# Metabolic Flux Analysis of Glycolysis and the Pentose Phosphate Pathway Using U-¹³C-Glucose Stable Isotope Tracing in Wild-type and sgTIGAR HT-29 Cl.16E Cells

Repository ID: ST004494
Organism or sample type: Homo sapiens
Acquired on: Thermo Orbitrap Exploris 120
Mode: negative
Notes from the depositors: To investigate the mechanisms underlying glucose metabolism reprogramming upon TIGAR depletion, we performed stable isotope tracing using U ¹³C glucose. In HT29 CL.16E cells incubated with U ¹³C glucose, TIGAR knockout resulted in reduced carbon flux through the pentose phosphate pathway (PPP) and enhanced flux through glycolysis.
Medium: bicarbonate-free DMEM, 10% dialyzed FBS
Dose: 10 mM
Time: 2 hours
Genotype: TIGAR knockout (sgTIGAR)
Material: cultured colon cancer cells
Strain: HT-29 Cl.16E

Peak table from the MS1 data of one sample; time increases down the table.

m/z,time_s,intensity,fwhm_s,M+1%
340.2316,26,2.5e5,4,-
750.5648,26,2.4e5,3,-
368.2417,26,1.7e5,2,-
792.5664,26,1.9e6,5,59
138.0196,26,1.3e6,1,-
281.1734,26,1.3e6,2,-
168.9893,26,1.1e6,3,-
349.1444,26,7.9e5,5,23
144.0455,26,7.4e5,1,-
748.5500,26,5.9e5,3,-
151.0401,26,5.7e5,2,-
285.2435,26,5.6e5,2,-
255.1967,26,5.1e5,3,-
688.4924,26,4.7e5,5,-
339.1812,26,4.6e5,2,-
373.1444,26,3.9e5,2,-
801.5776,26,3.5e5,4,-
201.0255,26,3.1e5,3,-
734.4970,26,2.9e5,4,72
136.0166,26,2.7e5,1,-
287.1500,26,2.6e5,1,-
241.0871,26,2.4e5,2,-
277.1810,26,2.3e5,3,-
632.3932,26,2.0e5,4,-
223.1703,26,1.8e6,4,15
314.2160,26,9.6e5,3,23
708.4460,26,9.2e5,4,38
121.0294,26,7.5e5,1,-
207.1390,26,5.6e5,4,-
410.2346,26,4.8e5,4,-
793.5355,26,4.7e5,6,-
195.0662,26,3.5e5,2,-
326.2159,26,3.2e5,3,-
358.2421,26,3.1e5,3,-
900.5939,26,2.4e5,3,-
351.1238,26,2.2e5,2,-
439.2249,26,1.9e5,3,-
317.2122,26,1.7e5,4,-
224.0565,26,1.4e6,1,-
736.5134,26,1.1e6,5,-
812.5449,26,5.1e5,5,-
686.4765,26,4.8e5,5,-
300.2003,26,3.4e5,4,-
267.1965,26,2.8e5,3,-
698.5132,26,2.7e5,5,-
537.3644,26,2.2e5,3,-
287.1429,26,2.0e5,4,-
613.2151,26,1.8e5,2,-
350.2157,26,1.7e5,3,-
183.1390,27,1.7e6,1,-
94.0047,27,4.4e5,1,-
611.2186,27,3.1e5,2,-
233.0832,27,2.0e5,1,-
844.5324,27,1.9e5,4,-
831.6319,27,1.8e5,3,-
267.1577,27,1.4e6,2,19
734.4604,27,7.7e5,4,-
413.2091,27,5.5e5,4,-
285.1344,27,4.4e5,4,-
327.2181,27,2.2e5,3,-
314.1034,27,1.9e5,2,-
326.2702,27,1.9e5,2,-
311.2228,27,5.4e5,4,-
706.4300,27,5.2e5,4,40
225.0720,27,3.8e5,1,-
586.9441,27,3.0e5,2,-
379.1553,27,1.8e5,3,-
219.1390,28,2.2e5,2,-
224.1656,28,2.0e5,2,-
277.1448,28,7.4e5,2,-
241.1809,28,6.4e5,3,-
84.9906,28,4.4e5,1,-
279.1576,28,4.0e5,2,-
328.1192,28,3.6e5,3,-
717.5270,28,2.0e5,3,-
477.3433,28,1.8e5,3,-
286.1846,28,1.8e5,3,-
230.9969,28,8.1e5,2,-
680.4143,28,2.7e5,6,46
257.2122,28,2.4e5,4,-
265.1574,28,1.8e5,2,-
253.1417,28,1.5e6,2,-
183.0047,28,1.4e6,1,-
227.1653,28,7.4e5,4,-
182.0095,28,6.2e5,1,-
762.5848,28,4.5e5,5,-
534.3201,28,3.3e5,5,-
654.3414,28,3.0e5,5,44
283.1339,28,2.7e5,2,-
229.1809,28,2.1e5,5,-
251.1652,28,2.0e5,4,-
241.0731,29,1.7e6,2,13
630.3414,29,3.7e5,5,35
760.5692,29,3.3e5,5,-
591.3414,29,1.9e5,4,-
371.0594,29,1.9e5,2,-
632.3569,29,1.7e5,4,-
169.1234,29,1.5e6,1,-
253.1234,29,5.1e5,2,-
112.0517,29,4.6e5,37,-
